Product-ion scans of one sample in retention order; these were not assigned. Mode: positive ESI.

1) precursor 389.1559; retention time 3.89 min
130.0659, 13
153.0519, 6
193.0817, 6
196.1536, 7
230.0527, 7
230.9249, 5
231.0981, 10
243.0771, 7
246.1491, 5
249.0639, 8
283.0816, 6
294.1099, 9
309.0614, 6
310.1169, 5
324.0976, 5
325.1335, 9
327.1286, 8
340.1428, 7
343.0939, 5
346.0817, 9
349.1453, 13
352.8835, 8
353.1462, 6
381.0863, 5
381.1602, 5
382.1636, 10
387.1740, 12
389.1588, 100

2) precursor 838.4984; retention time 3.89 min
192.1089, 4
302.1577, 4
307.1776, 3
321.2582, 2
337.1021, 3
353.0517, 3
369.2279, 3
369.6806, 2
412.3189, 3
413.2004, 2
484.1704, 2
540.0793, 2
541.2990, 3
569.3065, 3
589.7780, 2
598.1417, 3
632.2184, 2
679.2753, 2
681.4042, 4
683.3861, 3
689.5117, 3
708.3786, 3
724.4137, 3
800.3337, 3
810.5143, 3
821.4677, 2
836.2915, 4
838.4946, 100

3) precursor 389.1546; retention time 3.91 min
95.0877, 4
116.0600, 4
130.0666, 13
137.0600, 4
197.0232, 4
201.0938, 4
203.0820, 5
207.0510, 4
237.0875, 4
250.0991, 4
266.9489, 4
293.9775, 5
296.1786, 5
310.8699, 3
325.1321, 4
327.8911, 4
329.1239, 5
338.3870, 7
338.6698, 4
338.9452, 5
344.3144, 3
349.1371, 4
353.9322, 5
361.6786, 6
362.0609, 4
362.1754, 6
371.1434, 4
389.1553, 100

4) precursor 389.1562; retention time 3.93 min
107.0472, 7
130.0607, 17
131.0703, 25
136.0714, 8
137.0533, 8
143.0676, 7
153.0174, 10
171.0423, 9
209.0787, 9
222.9716, 7
242.9078, 7
246.8738, 9
247.1004, 8
265.0521, 8
271.1037, 10
282.1273, 7
291.1133, 9
293.0290, 8
305.1326, 11
325.1218, 9
326.7288, 9
337.1036, 8
349.1458, 8
360.8715, 7
372.2141, 7
373.1843, 7
387.2272, 10
389.1548, 100

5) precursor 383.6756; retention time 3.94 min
137.0560, 7
140.9877, 6
163.0761, 5
170.0542, 5
176.9978, 5
211.0711, 6
220.0854, 10
236.9258, 5
236.9498, 6
284.0783, 6
284.1373, 5
285.0143, 5
288.0025, 5
304.1348, 5
309.1183, 6
346.9016, 5
347.6775, 5
348.3482, 6
355.1151, 7
368.6662, 13
374.6827, 11
375.1824, 6
376.6757, 9
378.6851, 7
379.0547, 5
381.2336, 7
382.0657, 7
383.6764, 100

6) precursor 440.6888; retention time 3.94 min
130.0628, 21
154.1259, 7
161.0592, 9
179.9937, 7
212.0642, 9
215.0196, 7
232.1048, 8
263.1103, 8
270.0581, 8
317.8929, 8
321.2806, 9
329.1440, 7
330.8911, 7
339.0423, 7
342.0874, 11
345.0379, 7
356.0963, 9
390.1654, 7
394.6903, 7
408.6898, 38
409.1927, 33
411.1862, 8
420.9459, 7
420.9998, 13
431.6835, 13
432.8649, 7
438.1608, 14
440.6857, 100

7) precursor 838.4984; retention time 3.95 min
112.0848, 5
137.0643, 5
193.1333, 6
200.1017, 5
271.1081, 5
281.0871, 6
303.1278, 5
337.1054, 8
355.1045, 5
359.1677, 7
404.9092, 6
412.2187, 5
432.1818, 6
455.4171, 6
473.8257, 6
576.7546, 5
583.3781, 6
701.4514, 6
708.3818, 7
744.3559, 6
748.9393, 5
750.0895, 8
810.4941, 5
811.4998, 6
814.4333, 6
833.7226, 6
835.3338, 6
838.4935, 100

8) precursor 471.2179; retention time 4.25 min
129.1023, 4
145.0212, 4
146.0342, 4
185.0977, 4
187.1008, 4
227.0890, 17
227.1217, 4
229.0854, 4
247.1425, 4
267.1221, 11
274.1392, 4
290.0619, 5
290.1191, 4
302.1210, 4
327.3423, 4
336.8868, 3
337.1102, 3
347.0471, 4
357.0980, 3
370.8966, 4
411.0728, 4
414.8147, 4
418.0924, 4
424.1148, 4
428.2495, 4
444.6759, 5
460.7951, 6
471.2184, 100

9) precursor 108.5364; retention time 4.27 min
86.0062, 41
87.0040, 74
104.9939, 100

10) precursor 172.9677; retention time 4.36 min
118.0476, 15
119.0359, 10
129.0693, 5
132.0029, 53
133.9744, 16
143.9833, 11
143.9974, 15
150.0143, 100
153.9541, 9
162.0618, 12

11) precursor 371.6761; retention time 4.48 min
188.0344, 3
198.0917, 3
206.1783, 2
221.0976, 3
237.0976, 3
249.0901, 3
261.0474, 3
276.1230, 2
285.1402, 3
287.0916, 2
294.9919, 3
299.1371, 5
311.8973, 3
314.6683, 3
315.0654, 3
326.1834, 2
326.6678, 6
327.1589, 5
328.1631, 3
335.6579, 4
338.9005, 7
340.6616, 10
342.6530, 2
349.6579, 7
350.1705, 7
361.0544, 3
362.6702, 4
371.6769, 100

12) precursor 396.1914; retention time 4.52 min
154.9373, 2
192.0668, 2
196.0970, 2
199.0774, 4
203.0844, 2
209.0372, 3
226.1174, 2
228.0728, 3
276.8940, 2
280.9249, 2
292.1367, 2
324.6750, 3
325.1548, 3
333.6672, 4
338.1169, 4
341.1645, 2
347.6686, 3
352.8917, 2
366.6640, 4
367.4152, 2
374.1714, 4
381.1797, 2
382.1432, 4
382.1972, 9
382.7008, 11
387.6806, 5
389.2008, 2
396.1909, 100

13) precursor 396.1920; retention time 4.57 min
192.0723, 1
199.0812, 1
206.0680, 1
242.1152, 1
251.1126, 1
263.1025, 1
270.1293, 1
297.1411, 2
325.1519, 2
325.6572, 2
326.1512, 1
331.6763, 1
333.6629, 2
339.1572, 1
339.6513, 1
347.6688, 1
373.1866, 1
373.6818, 1
374.1969, 1
382.1939, 5
382.6926, 2
383.1942, 1
387.1841, 1
387.6765, 3
388.1764, 1
388.2125, 1
389.2032, 1
396.1924, 100

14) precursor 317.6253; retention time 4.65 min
97.9911, 16
135.0778, 19
152.0650, 15
155.0490, 15
160.0241, 18
165.0666, 21
173.0994, 21
189.0653, 21
201.0708, 20
212.1021, 20
213.0897, 18
215.0881, 20
221.1032, 30
227.0740, 16
229.0941, 23
234.0983, 16
235.0998, 20
238.1008, 17
243.0953, 20
252.1014, 16
256.0805, 21
273.1028, 17
274.0938, 22
277.1005, 17
283.0995, 100
291.1016, 17
295.1048, 21
296.0461, 17

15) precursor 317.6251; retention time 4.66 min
126.9684, 11
149.0605, 23
155.0472, 15
161.0582, 14
185.0891, 11
189.0912, 21
191.0418, 11
193.0828, 11
199.1063, 12
208.0927, 17
213.0843, 16
216.0687, 12
217.0499, 15
220.0930, 18
225.1675, 13
229.0967, 16
232.0912, 16
234.0874, 22
238.1052, 36
252.1045, 27
255.1161, 19
269.1065, 21
272.1225, 12
273.1140, 19
282.2816, 11
283.1029, 100
285.1028, 13
295.1068, 23

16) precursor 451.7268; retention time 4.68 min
183.0769, 3
218.1015, 3
229.0826, 5
248.0574, 3
266.1315, 4
278.9412, 3
279.1285, 3
281.1315, 4
296.1466, 2
305.1373, 2
310.1551, 4
315.1856, 3
330.3195, 3
336.6700, 2
337.1264, 3
338.1476, 3
345.6670, 5
351.6759, 2
370.8793, 6
382.1882, 3
396.8677, 3
402.2114, 5
402.7002, 3
409.3512, 3
420.9808, 3
437.7330, 8
439.2817, 3
451.7248, 100

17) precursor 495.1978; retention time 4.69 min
196.1385, 10
207.0668, 12
212.9195, 12
224.0297, 12
229.0857, 10
237.1410, 10
251.0643, 16
260.0172, 16
294.8168, 10
333.0614, 15
345.1023, 9
356.8098, 15
357.1788, 10
361.0960, 13
365.8516, 11
380.8339, 11
391.8330, 23
404.1055, 11
410.8821, 10
432.6920, 10
441.9325, 11
450.3174, 10
459.0355, 10
460.8625, 15
465.6661, 12
474.1630, 14
493.0530, 11
495.2028, 100

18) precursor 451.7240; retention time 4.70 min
130.0633, 4
130.0801, 1
185.0511, 1
187.0811, 2
217.0505, 2
243.1045, 2
244.1199, 1
250.0869, 1
253.1167, 1
258.1143, 2
267.1380, 2
292.0995, 2
296.1370, 1
323.3862, 2
324.1537, 2
345.6595, 1
345.6837, 2
352.6815, 1
356.7005, 2
388.2007, 2
390.8840, 2
402.2106, 3
403.7180, 2
416.8600, 2
429.7328, 2
432.0037, 2
437.7231, 6
451.7260, 100

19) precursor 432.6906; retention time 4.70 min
130.0665, 10
131.0699, 2
156.0793, 1
169.0745, 2
170.0587, 4
171.0637, 1
221.0247, 1
249.0267, 2
255.1019, 1
257.1199, 2
261.1130, 2
292.1245, 2
300.1212, 2
303.1564, 1
305.3522, 2
325.1215, 2
367.1586, 2
370.1582, 2
383.1703, 3
383.4329, 1
384.7878, 2
390.6919, 3
404.1808, 2
410.1453, 1
410.6976, 2
418.7013, 2
419.6913, 2
432.6916, 100

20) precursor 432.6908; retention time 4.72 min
90.9753, 2
130.0633, 11
131.0691, 4
164.0442, 2
167.1189, 2
186.0421, 2
228.0638, 2
233.1117, 2
236.0780, 2
253.0876, 2
259.0280, 3
266.1557, 2
315.6980, 3
337.1217, 2
337.1833, 2
353.1841, 3
355.1295, 2
355.1665, 2
368.1625, 2
369.1649, 3
379.1347, 2
383.1621, 4
383.2102, 2
390.1728, 2
418.6912, 5
419.1922, 3
425.6970, 2
432.6902, 100

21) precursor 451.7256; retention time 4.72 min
130.0645, 3
224.0703, 3
230.0929, 2
233.0876, 2
234.1196, 2
280.1233, 2
305.7959, 3
345.6691, 8
346.1730, 2
352.6686, 4
380.6852, 2
383.1580, 3
388.8854, 3
389.1984, 3
402.7025, 18
403.0632, 2
403.2050, 8
408.1747, 2
409.1733, 3
409.6880, 2
416.4265, 2
425.6812, 2
437.7285, 10
438.2365, 3
440.6770, 2
441.6977, 4
449.6922, 2
451.7257, 100

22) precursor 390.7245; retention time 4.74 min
86.0947, 100
101.0675, 10
127.0895, 14
130.0639, 16
143.0816, 10
159.0727, 17
185.1321, 17
194.1106, 8
195.1108, 8
199.1089, 8
213.9051, 10
233.1792, 8
243.1461, 16
254.1070, 9
255.0612, 8
256.1402, 15
284.1405, 27
326.7019, 22
333.0684, 8
334.1804, 14
334.6871, 10
340.2015, 10
349.1483, 8
352.8738, 10
355.2065, 14
356.2231, 12
369.2379, 11
376.7222, 14

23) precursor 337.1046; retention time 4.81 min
119.0868, 6
121.0988, 5
145.0412, 5
192.0710, 6
195.0840, 6
205.1264, 5
217.0983, 5
235.9022, 5
254.0275, 5
259.0970, 7
268.0957, 5
268.9450, 5
275.0792, 6
282.0930, 57
291.1017, 8
294.1019, 11
294.9199, 6
299.1052, 7
299.9064, 6
303.1039, 6
305.0949, 12
306.1154, 5
308.9103, 5
312.9265, 6
318.1206, 5
332.0634, 5
333.1030, 6
337.1034, 100

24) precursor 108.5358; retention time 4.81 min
87.0007, 11
96.0090, 7
97.5121, 18
98.5124, 100
106.5224, 9

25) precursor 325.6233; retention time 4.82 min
108.0594, 34
136.0036, 31
167.0931, 33
183.0838, 31
188.9750, 27
216.0714, 33
227.0991, 50
241.0876, 33
241.1188, 28
243.0621, 29
245.0213, 27
247.0849, 37
251.1010, 30
254.1213, 29
255.0681, 29
255.1442, 27
269.0137, 29
269.9192, 27
271.1007, 100
275.1196, 29
282.0968, 95
283.0739, 29
288.8229, 27
297.1219, 43
305.1175, 43
310.1040, 31
312.0728, 28
321.0904, 41

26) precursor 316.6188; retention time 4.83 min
83.0521, 4
149.0580, 22
158.0635, 4
165.0160, 6
182.0592, 5
185.0951, 4
205.0888, 6
208.0751, 7
225.0800, 5
226.0871, 6
229.0851, 6
230.0821, 6
237.1302, 5
246.0893, 5
260.0997, 5
268.1041, 6
269.1568, 5
273.0869, 16
273.3381, 5
273.7617, 6
282.0935, 100
291.0971, 14
291.9171, 6
294.1048, 17
295.0486, 5
295.1171, 6
303.1057, 5
305.1109, 6

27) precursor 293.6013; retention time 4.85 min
137.0554, 22
139.0020, 14
151.0745, 11
152.0667, 13
169.0519, 13
175.1109, 10
182.0638, 18
184.0752, 13
188.0801, 13
197.0584, 12
203.0752, 9
207.0358, 13
207.1038, 11
221.0832, 10
225.0799, 13
226.9555, 14
233.8726, 13
251.0681, 9
252.0624, 16
263.1067, 10
269.0772, 10
269.9125, 20
270.9348, 19
273.0940, 23
281.1835, 9
282.0467, 9
282.0916, 100
285.8036, 12

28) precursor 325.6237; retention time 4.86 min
96.0128, 27
130.0685, 39
134.9443, 25
142.0777, 25
149.0628, 27
165.0947, 30
181.0470, 30
184.0865, 33
193.0564, 40
211.0035, 25
211.9890, 28
217.1622, 31
239.0690, 72
240.9438, 26
242.0881, 31
251.9192, 54
254.0830, 28
257.0838, 25
270.0846, 25
271.0977, 34
282.0907, 26
285.0774, 42
285.1099, 100
291.8925, 34
297.1040, 51
301.8844, 30
302.0750, 34
313.0836, 26

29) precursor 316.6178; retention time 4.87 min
105.0219, 8
115.0580, 8
119.0836, 9
123.0788, 9
130.0757, 9
149.0611, 43
159.0446, 9
170.0766, 10
175.0717, 8
180.0409, 8
187.0538, 8
194.0350, 8
195.0675, 10
206.0778, 8
213.8840, 9
232.0767, 8
241.1301, 9
246.1063, 10
262.9178, 12
274.0874, 9
280.1631, 8
282.0948, 100
283.0925, 8
283.2354, 8
291.0936, 16
294.0980, 12
303.1028, 9
305.8797, 10

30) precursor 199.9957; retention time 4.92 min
84.9598, 14
125.0001, 8
132.1046, 8
140.9559, 10
156.9789, 12
158.0043, 19
158.9552, 11
162.9886, 12
174.9681, 11
175.9754, 7
176.0174, 13
176.0390, 14
176.0681, 4
176.9717, 13
185.0416, 14
188.0453, 12
189.0638, 12
189.0925, 6
194.9812, 7
195.9948, 8
197.0580, 10
199.9945, 100

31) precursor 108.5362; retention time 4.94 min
86.0070, 10
87.0043, 100
96.0095, 50
98.0154, 13
99.9442, 7
100.0999, 5
104.0574, 4

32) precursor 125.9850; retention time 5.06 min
82.0273, 8
84.9331, 5
84.9586, 100
102.9691, 15
112.0001, 7
112.9640, 6
125.9863, 6

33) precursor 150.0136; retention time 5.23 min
105.0255, 16
106.0361, 9
128.0135, 24
146.0263, 5
150.0148, 100

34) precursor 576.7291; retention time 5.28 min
130.0639, 22
245.1492, 8
269.1020, 6
274.0744, 5
281.1104, 6
293.0291, 6
298.7453, 5
321.8751, 6
343.1241, 5
348.0872, 5
373.1841, 8
390.3565, 6
412.0912, 7
462.1337, 6
466.8303, 6
472.8146, 5
478.6950, 6
483.6665, 6
484.6773, 7
484.6961, 7
505.2174, 7
511.9524, 6
515.1781, 6
520.1986, 6
520.6837, 5
537.2073, 9
560.2773, 7
576.7269, 100

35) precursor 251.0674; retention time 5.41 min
84.9575, 9
116.9290, 8
136.9983, 13
155.0841, 9
162.0352, 6
164.9307, 12
191.9320, 11
200.9433, 10
207.9471, 19
212.9362, 14
214.9186, 4
216.9752, 16
221.0724, 10
221.9304, 7
224.9621, 7
227.9507, 10
228.9940, 16
229.0832, 6
231.0944, 7
234.9188, 5
251.0705, 100

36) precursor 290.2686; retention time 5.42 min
107.0875, 7
107.1009, 7
151.0440, 7
168.9030, 7
175.9349, 14
193.1627, 7
204.9159, 13
216.9899, 10
219.0307, 11
220.9336, 5
225.0051, 11
230.0821, 6
239.1237, 5
241.7865, 7
242.2478, 18
242.9026, 7
243.0122, 9
251.1266, 10
257.0665, 12
265.9912, 10
266.0422, 9
267.0309, 10
269.9236, 7
286.9361, 11
290.2661, 100

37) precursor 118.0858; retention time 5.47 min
117.0232, 6
117.9533, 12
118.0852, 100
118.1161, 6

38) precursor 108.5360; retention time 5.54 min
86.0068, 57
87.0045, 100
96.0039, 39
100.0257, 49

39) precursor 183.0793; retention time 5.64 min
77.0370, 3
97.9685, 2
104.9996, 2
105.0332, 32
113.9600, 3
124.0309, 3
153.0652, 4
159.9693, 12
168.0402, 5
176.9822, 14
178.9980, 5
183.0779, 100

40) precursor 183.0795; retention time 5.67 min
97.9683, 12
105.0304, 17
113.9529, 6
124.9669, 13
141.9556, 6
144.0302, 7
146.9734, 5
151.0239, 13
158.9683, 7
159.0281, 11
159.9760, 11
161.0336, 14
163.9636, 9
170.0424, 17
172.9720, 16
175.0613, 4
176.9753, 10
180.9962, 10
183.0778, 100

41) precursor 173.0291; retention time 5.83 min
84.9586, 12
104.0091, 7
111.9788, 6
136.1201, 8
146.9975, 16
149.0261, 22
150.0137, 100
158.0659, 13
162.0544, 14
165.0125, 7

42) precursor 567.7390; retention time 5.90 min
130.0629, 17
150.0037, 2
184.0913, 2
200.9358, 2
261.1177, 2
312.8685, 2
322.8161, 3
337.1039, 5
338.1119, 2
359.8592, 3
371.0683, 4
397.8463, 2
408.3315, 4
412.1785, 2
417.1017, 2
429.3229, 3
439.1927, 3
440.6628, 3
444.1965, 3
454.8358, 3
470.1778, 3
473.6791, 5
474.1907, 2
495.3846, 5
503.2067, 6
553.7557, 3
566.0307, 2
567.7399, 100

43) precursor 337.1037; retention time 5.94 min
179.0162, 6
221.9245, 7
234.9010, 8
238.9261, 9
245.0769, 9
258.9086, 8
275.7493, 13
282.0276, 6
288.8994, 11
290.8839, 8
292.9072, 5
294.9240, 11
296.9052, 8
296.9643, 8
297.1393, 8
299.0491, 5
308.8978, 5
312.1190, 9
312.9245, 12
313.9267, 10
325.1372, 7
326.9496, 7
329.8760, 6
332.8653, 7
335.2222, 6
337.1076, 100

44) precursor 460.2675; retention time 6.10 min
117.0689, 5
119.0841, 100
120.0898, 22
129.0545, 5
133.0339, 5
135.0789, 22
188.0386, 5
263.1299, 4
278.8941, 4
281.1413, 13
282.1441, 5
297.3472, 5
323.0714, 6
337.8381, 4
342.9008, 5
344.8067, 4
351.8663, 4
361.3830, 5
366.8558, 5
389.8723, 4
401.9711, 4
407.4859, 6
414.0187, 5
414.8422, 8
415.2127, 45
416.2098, 11
452.8606, 4
460.2654, 34

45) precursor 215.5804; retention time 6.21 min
81.0685, 17
125.9816, 6
134.0120, 8
135.1170, 5
137.0170, 16
144.9958, 8
147.0386, 5
149.0141, 9
149.9406, 6
152.0214, 9
153.1272, 9
159.0420, 6
160.9749, 9
161.0403, 22
161.9653, 5
163.0320, 9
170.0406, 65
175.0392, 16
180.0447, 7
182.0504, 6
182.1814, 5
186.0625, 31
187.0654, 7
193.0567, 14
195.0672, 100
204.0717, 50
213.0826, 20

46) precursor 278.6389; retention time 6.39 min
83.0195, 19
86.0938, 18
104.1067, 23
123.0120, 17
125.0004, 84
146.0930, 19
170.0221, 25
170.9576, 19
184.0778, 100
187.0033, 19
198.9708, 19
200.9636, 26
213.9292, 19
216.9660, 38
221.0348, 19
222.9346, 22
231.0881, 17
235.9502, 47
236.9439, 24
239.0957, 19
240.1008, 49
241.1137, 46
253.9126, 21
254.0775, 16
257.0990, 18
266.9482, 26
267.9548, 21
276.9339, 23

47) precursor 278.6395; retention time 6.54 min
76.9667, 57
82.9478, 50
95.0866, 50
104.1077, 43
123.1169, 70
156.9449, 48
161.0963, 48
163.0188, 43
180.9544, 59
184.0589, 59
198.9709, 50
199.9662, 39
211.9526, 48
213.9213, 89
214.9991, 50
215.9116, 41
220.1323, 37
222.0913, 39
235.9480, 43
240.0969, 100
245.1040, 46
249.9425, 35
252.9310, 70
253.9638, 67
266.9486, 98
267.0846, 83
270.9292, 67
277.0179, 41

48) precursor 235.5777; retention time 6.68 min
79.0516, 9
121.1024, 10
124.9992, 8
135.1139, 8
147.9836, 11
152.9517, 10
161.0473, 10
163.0300, 9
169.0001, 8
171.0056, 9
175.0409, 16
177.0491, 9
181.0321, 26
183.0067, 9
183.0481, 9
188.9688, 9
190.0375, 45
197.0565, 12
198.9163, 9
201.0152, 21
203.0325, 18
208.0620, 11
209.9912, 12
210.0757, 11
211.0595, 12
215.0649, 100
224.0683, 41
233.0769, 13

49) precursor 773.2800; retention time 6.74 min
177.1252, 11
203.0359, 15
257.0356, 12
292.9918, 12
299.1743, 11
338.0649, 11
393.9543, 11
404.1335, 17
411.0752, 17
419.7812, 14
440.1083, 18
441.1181, 33
483.8701, 15
515.1330, 13
525.4286, 12
547.9919, 13
548.8763, 11
583.3065, 14
615.2025, 13
634.0377, 14
642.2214, 16
646.3770, 16
654.9396, 14
676.2508, 11
695.7649, 12
719.0731, 11
721.9930, 12
773.2831, 100

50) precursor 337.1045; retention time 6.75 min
95.0827, 10
97.0938, 7
175.0383, 7
203.0245, 7
215.0302, 6
219.8672, 6
229.1000, 8
234.9046, 9
235.0981, 11
268.0904, 11
271.9381, 6
272.8892, 13
273.0387, 4
287.8829, 8
294.8968, 5
298.8880, 9
299.7690, 6
309.9058, 8
310.9093, 10
312.9272, 18
314.9048, 7
318.8677, 9
332.9225, 6
335.2239, 8
337.1006, 100

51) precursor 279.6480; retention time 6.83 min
79.0558, 18
95.1121, 14
104.1063, 13
107.0835, 15
124.1178, 12
125.9954, 17
136.9293, 14
139.0337, 19
162.9403, 15
167.0408, 16
167.9199, 12
168.9287, 16
169.0475, 18
180.9611, 15
184.0728, 68
189.0410, 16
199.9746, 21
208.1254, 14
219.9374, 13
233.9353, 14
240.1018, 100
241.9409, 13
249.9763, 15
257.9430, 28
260.9184, 13
268.9537, 17

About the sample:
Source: Citrus sinensis
Mass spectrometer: maXis 4G
Preparation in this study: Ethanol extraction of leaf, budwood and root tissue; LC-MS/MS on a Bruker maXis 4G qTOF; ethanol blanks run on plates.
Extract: ethanol
Material: Budwood
Disease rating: 3
Setting: orchard grove
Strain: Ruby Red scion
Health: Non-Survivor
Genotype: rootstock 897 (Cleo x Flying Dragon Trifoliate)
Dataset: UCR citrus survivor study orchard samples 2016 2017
